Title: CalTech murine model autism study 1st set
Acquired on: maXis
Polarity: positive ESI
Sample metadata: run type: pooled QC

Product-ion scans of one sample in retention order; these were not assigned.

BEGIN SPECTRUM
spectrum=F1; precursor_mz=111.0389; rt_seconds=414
ProductMz|Height
77.9972|732
87.0038|10000
87.1128|930
88.0049|1661
92.0342|676
95.9544|591
96.0094|4648
97.0090|3718
97.0295|704
98.0354|310
99.0107|2900
100.0129|1099
105.0126|1071
105.0839|338
106.0163|930
106.0333|986
109.0208|958
END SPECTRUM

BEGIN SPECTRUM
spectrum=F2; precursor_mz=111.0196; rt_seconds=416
ProductMz|Height
77.9970|1043
79.0173|981
87.0028|10000
87.0353|460
87.0465|706
87.0664|828
88.0039|2025
88.0237|2423
92.9454|644
96.0089|2639
97.0100|6475
99.0139|3589
106.0151|1074
END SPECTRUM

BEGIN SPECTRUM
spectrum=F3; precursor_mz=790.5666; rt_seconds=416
ProductMz|Height
113.1143|526
123.1140|781
149.1334|510
184.0728|6938
202.9959|670
246.9113|526
248.2292|526
314.9943|558
341.2979|909
352.2867|638
583.5876|622
603.5352|1930
604.5356|606
605.5498|10000
606.5574|4465
607.5668|798
744.7939|590
748.1370|542
788.5413|1037
788.6222|781
788.6664|750
790.5565|2520
END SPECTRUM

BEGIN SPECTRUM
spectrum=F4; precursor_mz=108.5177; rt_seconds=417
ProductMz|Height
77.9966|10000
82.9973|6470
85.0065|5488
86.0060|5098
87.0129|9805
95.0294|5293
104.9653|3333
END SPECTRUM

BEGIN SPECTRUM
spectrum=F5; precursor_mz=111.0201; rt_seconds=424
ProductMz|Height
86.0173|804
86.9749|547
87.0040|10000
87.0484|547
87.1247|707
90.9436|643
96.0078|6333
97.0106|2251
97.0281|2668
98.0051|900
99.0121|3472
105.0131|740
109.0171|836
END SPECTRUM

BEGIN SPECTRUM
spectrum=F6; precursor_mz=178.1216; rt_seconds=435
ProductMz|Height
91.0529|1344
101.9455|538
119.0464|1559
121.0487|457
126.0692|645
133.0419|833
137.9603|591
159.0102|753
178.1203|10000
END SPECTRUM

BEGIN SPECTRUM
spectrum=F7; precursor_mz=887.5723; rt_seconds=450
ProductMz|Height
147.1161|793
283.0172|2776
341.3074|2776
357.0287|661
461.2379|573
522.9869|727
531.1002|617
553.2604|573
562.9258|639
601.5107|705
625.5203|2886
627.4467|925
627.5347|10000
628.5336|3921
629.5606|3525
630.5447|2798
631.5500|815
649.6998|573
673.9209|705
774.8151|705
885.5397|2666
887.5630|639
END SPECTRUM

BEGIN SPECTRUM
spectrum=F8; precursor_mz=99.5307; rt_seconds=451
ProductMz|Height
77.9967|3230
82.9976|3958
87.0046|6875
88.0047|4167
88.0231|10000
96.0092|2708
97.0107|6772
END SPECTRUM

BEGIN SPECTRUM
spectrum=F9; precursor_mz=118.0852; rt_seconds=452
ProductMz|Height
98.9742|767
118.0845|10000
END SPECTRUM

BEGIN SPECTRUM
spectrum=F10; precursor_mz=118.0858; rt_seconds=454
ProductMz|Height
96.5105|679
118.0856|10000
END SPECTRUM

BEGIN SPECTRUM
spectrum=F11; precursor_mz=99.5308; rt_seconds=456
ProductMz|Height
87.0014|10000
96.0067|4307
97.0082|4307
98.0052|3999
END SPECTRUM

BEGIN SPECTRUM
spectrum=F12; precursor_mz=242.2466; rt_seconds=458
ProductMz|Height
141.9429|557
147.1125|529
156.9898|1003
158.9941|919
159.0702|418
173.9072|501
176.0403|836
178.1664|474
180.9413|474
180.9735|807
181.9881|975
218.0481|446
224.1359|641
242.2475|10000
END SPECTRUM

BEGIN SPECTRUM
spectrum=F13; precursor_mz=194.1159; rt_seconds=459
ProductMz|Height
135.0460|3320
152.9359|840
170.9133|916
175.1345|496
194.1189|10000
END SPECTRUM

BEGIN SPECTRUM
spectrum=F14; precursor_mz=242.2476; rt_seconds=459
ProductMz|Height
85.0847|1230
114.9739|884
128.1371|538
132.9680|1077
177.0164|654
178.9617|538
211.9389|1307
238.0439|1230
242.2476|10000
END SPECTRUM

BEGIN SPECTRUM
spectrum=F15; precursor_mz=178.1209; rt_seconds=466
ProductMz|Height
91.0540|709
118.0888|878
140.9937|1182
154.9247|946
178.1194|10000
END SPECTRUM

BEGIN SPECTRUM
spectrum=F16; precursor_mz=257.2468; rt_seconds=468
ProductMz|Height
83.0836|616
89.0583|424
103.0762|382
111.1165|446
123.0935|382
140.1004|446
144.1098|531
145.1272|382
167.1426|510
180.1046|424
184.0896|722
201.1849|594
214.8988|722
250.9200|573
257.2441|10000
END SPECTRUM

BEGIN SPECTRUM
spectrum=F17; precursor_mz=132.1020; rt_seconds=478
ProductMz|Height
83.9962|3152
86.0930|3479
97.0065|2283
100.0115|3152
106.0144|7280
107.0100|2935
110.0289|3479
111.0195|8042
111.0792|3804
112.0156|2610
114.0533|1957
115.9630|2065
120.0283|2610
121.0183|5327
132.1031|10000
END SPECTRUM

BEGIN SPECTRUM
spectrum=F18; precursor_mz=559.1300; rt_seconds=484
ProductMz|Height
214.0780|759
218.0266|1207
224.0642|793
227.0520|724
228.9433|1104
284.0262|862
286.9965|1035
288.0206|793
299.0712|1138
317.7040|862
334.9054|897
357.0722|1104
359.1405|897
382.0737|1069
383.2177|1104
390.0800|966
391.2745|1069
422.2715|931
433.1027|1000
444.2081|897
461.3094|1310
559.1320|10000
END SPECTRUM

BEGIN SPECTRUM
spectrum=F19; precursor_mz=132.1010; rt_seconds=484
ProductMz|Height
86.0889|5200
90.9054|5000
100.0169|3799
101.0117|6401
104.1082|6802
106.0161|7202
111.0234|6001
112.0144|10000
116.9678|3799
132.0984|8599
END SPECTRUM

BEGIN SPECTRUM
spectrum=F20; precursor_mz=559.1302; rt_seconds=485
ProductMz|Height
154.9393|1193
191.0199|1101
202.0168|1147
222.9036|1331
226.0556|1560
241.9722|1101
264.2737|1101
264.9503|1193
286.9999|1101
321.9297|1284
328.2411|2202
337.2090|1284
373.1051|1790
395.1333|1101
451.4950|1193
461.3096|963
504.6644|1193
506.3291|1147
522.7778|1284
530.0920|1238
532.9122|1009
559.1313|10000
END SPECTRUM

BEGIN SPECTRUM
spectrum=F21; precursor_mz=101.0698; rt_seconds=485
ProductMz|Height
79.0211|762
88.9993|854
97.0303|1281
98.0112|640
101.0709|10000
END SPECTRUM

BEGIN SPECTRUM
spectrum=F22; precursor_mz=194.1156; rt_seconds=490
ProductMz|Height
135.0461|2229
150.1019|1147
167.0916|820
194.1176|10000
END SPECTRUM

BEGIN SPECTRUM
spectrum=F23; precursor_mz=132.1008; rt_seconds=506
ProductMz|Height
86.0973|5688
88.0030|5864
97.0108|4656
98.0070|10000
107.0184|6377
110.0172|4482
111.0209|5347
112.1297|2585
119.0506|4827
120.0247|6553
121.0313|6206
121.9659|2932
125.9571|5347
END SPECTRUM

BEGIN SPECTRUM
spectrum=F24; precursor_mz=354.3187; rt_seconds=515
ProductMz|Height
83.0847|1077
93.0364|846
95.0172|923
99.0616|1346
101.0372|1192
117.0725|1769
121.0452|1000
121.0976|923
164.1138|961
166.9926|923
210.9326|846
236.9877|923
269.1297|1346
277.9427|884
298.0904|923
313.2962|2153
316.0984|2076
331.3044|10000
332.3056|3347
349.2657|923
352.2001|923
354.3220|6191
END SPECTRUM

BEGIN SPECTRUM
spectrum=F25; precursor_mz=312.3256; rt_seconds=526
ProductMz|Height
121.0225|902
155.0350|627
173.9809|823
184.8832|667
205.9753|627
214.8726|667
254.1372|627
260.8607|1137
271.2768|1255
274.2506|980
308.8817|510
312.3216|10000
END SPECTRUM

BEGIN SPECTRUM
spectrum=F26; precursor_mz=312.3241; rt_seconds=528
ProductMz|Height
92.0461|448
116.1078|509
123.0782|509
131.0884|570
196.0635|387
202.1346|387
270.2814|1527
275.0992|591
276.0991|509
312.3278|10000
END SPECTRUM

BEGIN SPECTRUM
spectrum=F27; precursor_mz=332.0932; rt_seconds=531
ProductMz|Height
163.9015|1141
192.0546|608
224.0936|723
226.0649|912
229.1142|646
229.8642|1179
234.8832|875
251.0814|684
268.8496|837
271.9409|684
279.2361|1483
279.9355|1027
285.1434|1064
288.8766|760
288.9226|912
305.9719|646
314.0976|1674
314.2867|684
315.0901|875
329.9056|912
330.2206|684
332.0945|10000
END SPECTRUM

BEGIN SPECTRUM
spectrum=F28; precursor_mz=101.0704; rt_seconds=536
ProductMz|Height
89.0029|628
98.0098|916
101.0690|10000
END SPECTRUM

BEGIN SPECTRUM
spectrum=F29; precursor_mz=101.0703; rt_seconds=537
ProductMz|Height
79.0171|728
84.9939|672
88.0260|1876
98.0165|645
101.0690|10000
END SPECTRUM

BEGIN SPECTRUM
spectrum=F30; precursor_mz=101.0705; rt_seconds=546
ProductMz|Height
88.0245|627
92.0730|1090
98.0098|1689
99.0086|709
101.0689|10000
END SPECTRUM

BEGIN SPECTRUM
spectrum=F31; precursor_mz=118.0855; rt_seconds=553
ProductMz|Height
116.9687|1111
117.9652|1326
117.9785|1398
118.0120|825
118.0858|10000
END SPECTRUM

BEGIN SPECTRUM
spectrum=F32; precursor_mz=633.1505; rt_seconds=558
ProductMz|Height
149.0428|253
158.9693|323
225.0568|242
274.0948|404
285.0052|293
286.0224|353
286.9774|273
292.0956|323
312.8358|263
353.2570|303
355.0686|242
371.1075|323
372.1155|657
373.0953|576
460.0188|263
517.0771|263
625.5052|242
630.3509|313
630.5550|485
630.8097|253
631.4256|313
633.1493|10000
END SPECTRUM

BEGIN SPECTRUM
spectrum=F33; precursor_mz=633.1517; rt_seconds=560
ProductMz|Height
81.0642|443
190.8959|885
204.0844|443
207.0289|531
223.0634|1017
229.0141|553
240.9672|487
271.1078|509
274.0892|443
286.0243|443
349.9695|531
371.1095|443
428.7843|531
430.8732|487
453.1096|464
464.7876|553
515.0870|487
547.5587|464
566.4890|641
629.9245|708
631.3705|797
633.1459|10000
END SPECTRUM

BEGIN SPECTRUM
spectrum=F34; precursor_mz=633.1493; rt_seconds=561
ProductMz|Height
80.9480|895
137.1322|895
225.0369|710
227.0346|710
284.8062|679
286.0154|741
299.0552|771
300.0603|679
301.0605|988
329.2069|741
357.0807|957
404.3910|926
409.3315|710
410.0268|679
473.2596|957
511.1929|833
563.7428|679
576.9474|679
605.9749|679
630.5574|1296
631.5189|803
633.1461|10000
END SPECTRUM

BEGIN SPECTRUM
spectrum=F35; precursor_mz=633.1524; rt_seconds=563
ProductMz|Height
83.0860|1365
190.9038|886
197.0533|1292
224.0630|886
263.9380|1181
268.0789|922
286.9915|775
287.0130|738
292.1091|701
361.2736|738
372.1066|775
399.0859|775
467.7517|922
481.3329|701
523.7875|775
525.6503|812
550.6666|1033
569.0118|738
629.5632|1512
630.5358|1107
631.4299|1624
633.1461|10000
END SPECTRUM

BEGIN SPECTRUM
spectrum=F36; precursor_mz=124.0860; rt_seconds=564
ProductMz|Height
122.9531|383
123.0625|542
123.0912|2137
123.9649|399
124.0868|10000
END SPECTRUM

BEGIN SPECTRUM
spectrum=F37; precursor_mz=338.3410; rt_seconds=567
ProductMz|Height
79.0527|8002
93.0667|4750
100.0753|6253
107.0824|5749
110.1041|3751
111.1163|10000
114.0903|9251
125.0958|4750
132.9865|4500
135.1152|9750
142.1212|5000
151.1350|5000
164.9209|4500
185.0097|7502
231.1084|8002
277.9197|7252
280.2742|3501
282.2757|4500
292.8298|4500
294.1530|4750
298.3043|9001
END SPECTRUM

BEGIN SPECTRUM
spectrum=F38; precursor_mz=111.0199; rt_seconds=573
ProductMz|Height
77.9990|2201
83.9935|809
87.0011|1813
88.0025|5371
88.0337|388
90.0946|1262
97.0088|10000
98.0141|1748
100.8981|1036
106.0137|3916
108.9498|486
109.0119|679
109.0189|1003
END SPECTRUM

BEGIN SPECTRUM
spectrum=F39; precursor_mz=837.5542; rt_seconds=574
ProductMz|Height
133.0993|1255
184.0741|10000
185.0789|2510
207.9970|3025
267.2744|1476
354.3016|3433
465.2330|2067
575.5035|1882
577.5166|8374
578.5253|5054
651.5315|8931
652.4237|1255
652.5366|6382
653.5363|4280
655.5045|2067
655.5662|7197
656.5909|2288
778.6139|1808
834.5248|2435
834.6089|2399
835.6707|1882
837.5621|2067
END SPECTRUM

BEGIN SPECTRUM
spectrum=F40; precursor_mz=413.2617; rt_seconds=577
ProductMz|Height
109.1002|2345
189.0114|2632
206.9830|1339
216.9207|1531
254.0672|765
284.8068|957
286.8622|1148
301.1395|2345
307.3171|957
330.3202|814
353.1665|765
369.1641|765
374.7344|1244
396.4276|909
411.3064|909
411.3673|1100
413.2624|10000
END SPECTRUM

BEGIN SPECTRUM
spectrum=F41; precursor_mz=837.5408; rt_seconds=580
ProductMz|Height
86.0956|1571
184.0732|7241
185.0756|998
207.9971|3992
402.3055|1125
413.2709|870
575.5027|1210
577.5216|5264
578.5059|1061
579.5343|1381
651.5353|10000
652.5408|5352
653.5513|3037
654.5486|2781
655.5707|5669
656.5710|1910
657.5687|1614
748.4838|913
834.5299|2421
834.7236|1019
835.6694|1338
837.5394|1465
END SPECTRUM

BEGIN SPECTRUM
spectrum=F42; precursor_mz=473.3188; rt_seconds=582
ProductMz|Height
90.9828|1236
125.1344|674
162.9065|1349
174.9312|674
199.7681|1068
228.9378|759
246.9515|590
249.0424|843
249.0687|3035
250.0628|1152
261.8505|843
305.1252|2949
306.1274|1910
361.1436|1152
361.1933|10000
362.1989|983
417.2553|2388
418.2571|843
425.7327|618
432.9866|703
471.3359|787
473.3212|6069
END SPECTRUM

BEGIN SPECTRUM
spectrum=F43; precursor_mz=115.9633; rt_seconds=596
ProductMz|Height
74.9359|1666
92.9466|1047
115.9619|10000
END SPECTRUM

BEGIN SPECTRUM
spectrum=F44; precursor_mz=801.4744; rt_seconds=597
ProductMz|Height
124.9992|447
179.0712|389
181.1236|435
184.0723|3047
199.1330|1134
221.1193|1031
318.2427|378
405.2228|458
406.2300|733
419.2389|2463
603.3095|665
603.3503|424
604.3479|389
605.3699|596
605.5539|344
619.5714|389
779.4399|389
780.5469|550
798.5493|653
799.4570|355
799.5172|481
801.4762|10000
END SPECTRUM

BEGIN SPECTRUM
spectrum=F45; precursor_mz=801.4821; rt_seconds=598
ProductMz|Height
125.0939|289
150.0647|243
181.1242|410
184.0717|3472
199.1309|395
200.1396|296
207.0951|243
217.0610|274
221.1131|995
405.2272|844
406.2335|289
419.2451|722
603.3490|973
604.3505|266
605.5450|479
780.1551|243
780.5029|555
781.4938|258
797.5397|616
798.5923|418
799.5601|266
801.4770|10000
END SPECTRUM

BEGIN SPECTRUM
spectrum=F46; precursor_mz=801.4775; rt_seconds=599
ProductMz|Height
83.0830|278
143.0072|367
184.0733|3765
185.1188|636
199.1295|636
200.1077|278
207.0995|511
208.0049|331
221.1170|744
385.2484|331
405.2286|681
406.2301|583
419.2339|860
420.2361|457
581.3785|331
604.3623|394
627.5305|323
707.7031|323
779.5094|296
797.5344|278
799.6504|672
801.4722|10000
END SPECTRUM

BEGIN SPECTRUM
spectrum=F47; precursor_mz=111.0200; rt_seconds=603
ProductMz|Height
74.9333|1344
79.9945|645
87.0026|3333
88.0038|4087
96.0086|1505
97.0086|10000
98.0057|1666
99.0125|1505
100.0132|6182
100.0615|591
106.0132|6128
107.0104|1990
109.0222|4409
111.0202|1936
END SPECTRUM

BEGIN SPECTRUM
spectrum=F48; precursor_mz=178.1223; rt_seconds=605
ProductMz|Height
119.0471|10000
131.9738|2616
135.0862|3539
137.0473|2769
138.0920|3998
160.0708|2923
END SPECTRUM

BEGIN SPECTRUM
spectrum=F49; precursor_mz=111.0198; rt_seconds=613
ProductMz|Height
78.9983|4451
87.0009|909
88.0026|2488
97.0089|10000
98.0060|1100
100.0145|2057
101.8903|1722
106.0117|5117
107.0118|3875
109.0202|1100
END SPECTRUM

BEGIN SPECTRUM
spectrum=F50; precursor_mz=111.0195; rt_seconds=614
ProductMz|Height
87.0048|1173
88.0052|5366
88.9503|381
97.0095|10000
98.0075|1995
99.9472|821
100.0120|4722
102.9573|733
106.0139|3313
107.0159|1466
109.0171|1700
END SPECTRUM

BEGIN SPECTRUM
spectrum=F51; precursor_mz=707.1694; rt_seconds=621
ProductMz|Height
166.1248|526
184.0698|841
185.0759|886
219.9018|450
223.0625|826
257.2469|390
299.0657|571
301.0568|961
356.0739|526
357.0703|526
370.0851|360
371.1009|796
373.0943|616
446.6917|345
517.6119|435
563.5388|511
583.7510|360
589.1690|465
605.5491|450
660.8899|405
705.4368|405
707.1642|10000
END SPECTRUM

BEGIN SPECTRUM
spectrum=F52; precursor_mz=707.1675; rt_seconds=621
ProductMz|Height
168.0278|232
223.0633|271
356.0829|302
357.0609|364
371.0973|209
372.0971|426
374.0971|248
387.2434|255
412.0089|271
429.0957|580
430.0916|317
446.1053|271
447.1218|224
467.8776|224
537.8765|248
563.5309|248
566.5726|209
694.0958|224
704.5487|263
705.4686|348
705.5212|263
707.1694|10000
END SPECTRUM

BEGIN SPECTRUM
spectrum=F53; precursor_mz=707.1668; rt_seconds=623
ProductMz|Height
101.0990|248
148.9937|272
184.0711|312
341.2942|256
344.9001|296
346.7915|264
357.0633|304
373.0957|488
374.1065|328
401.6958|256
436.2681|272
441.2152|288
446.1136|296
447.1145|368
448.1087|288
487.4597|272
565.5483|312
566.5637|392
704.2097|264
704.5738|504
704.6058|344
707.1699|10000
END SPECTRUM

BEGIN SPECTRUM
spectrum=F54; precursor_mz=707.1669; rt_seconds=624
ProductMz|Height
80.9458|781
145.0640|781
174.9954|967
184.0752|2194
184.8722|818
286.0096|818
301.0569|1078
313.3429|1263
339.2942|1003
346.7862|892
430.9036|818
446.1204|818
507.0251|930
546.6378|1041
563.5271|967
565.5787|1152
572.0110|892
642.6516|855
703.0166|892
704.5660|1003
705.4649|1412
707.1688|10000
END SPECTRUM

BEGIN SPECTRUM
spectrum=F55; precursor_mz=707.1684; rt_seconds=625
ProductMz|Height
128.9527|667
147.0803|738
151.0205|762
184.0747|1857
240.8963|928
247.0622|738
317.0900|571
335.2560|547
340.2921|643
359.0349|667
360.7748|786
361.0299|571
372.1018|547
407.2564|595
425.7351|547
594.9828|881
636.5985|762
703.5762|905
704.5516|738
705.3976|595
705.5645|881
707.1635|10000
END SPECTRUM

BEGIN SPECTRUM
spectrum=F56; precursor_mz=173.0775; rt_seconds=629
ProductMz|Height
130.0597|909
133.9305|1212
153.9308|823
173.0797|10000
END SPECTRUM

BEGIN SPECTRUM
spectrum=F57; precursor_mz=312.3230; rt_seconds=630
ProductMz|Height
82.9478|1153
104.0423|836
183.0462|750
198.0364|692
209.1224|836
228.0357|547
229.0756|864
242.8462|519
258.1553|634
275.1002|576
275.1203|692
310.1287|605
310.2886|750
310.3186|894
312.3225|10000
END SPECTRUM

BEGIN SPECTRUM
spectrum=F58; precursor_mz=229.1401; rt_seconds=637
ProductMz|Height
123.0934|906
173.9757|806
197.1050|872
229.1397|10000
END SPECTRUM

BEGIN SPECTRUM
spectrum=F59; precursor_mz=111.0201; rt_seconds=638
ProductMz|Height
88.0041|3589
93.0012|1765
96.0084|1412
97.0080|9473
98.0248|2118
105.0142|1705
106.0152|10000
107.0092|2471
108.8453|647
END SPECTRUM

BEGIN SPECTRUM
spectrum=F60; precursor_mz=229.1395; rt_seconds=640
ProductMz|Height
107.0579|872
111.0815|1141
123.1153|806
184.8836|772
211.1707|806
229.1380|10000
END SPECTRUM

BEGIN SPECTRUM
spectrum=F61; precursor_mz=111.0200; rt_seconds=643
ProductMz|Height
83.9919|2200
87.0034|1733
88.0040|7065
93.0482|1533
97.0086|10000
97.0877|1666
98.0138|2467
99.9955|1067
106.0160|4268
107.0127|2932
109.0160|1733
109.1451|1000
END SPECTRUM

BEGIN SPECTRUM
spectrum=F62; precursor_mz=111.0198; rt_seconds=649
ProductMz|Height
78.9983|1660
87.0031|2407
88.0043|4150
96.0076|2656
97.0095|10000
97.0304|1245
100.0104|2656
106.0146|3528
109.0170|2656
END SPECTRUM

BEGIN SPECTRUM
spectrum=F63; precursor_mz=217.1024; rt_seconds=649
ProductMz|Height
101.0420|1133
135.0671|1053
176.1265|688
189.0403|1133
217.1027|10000
END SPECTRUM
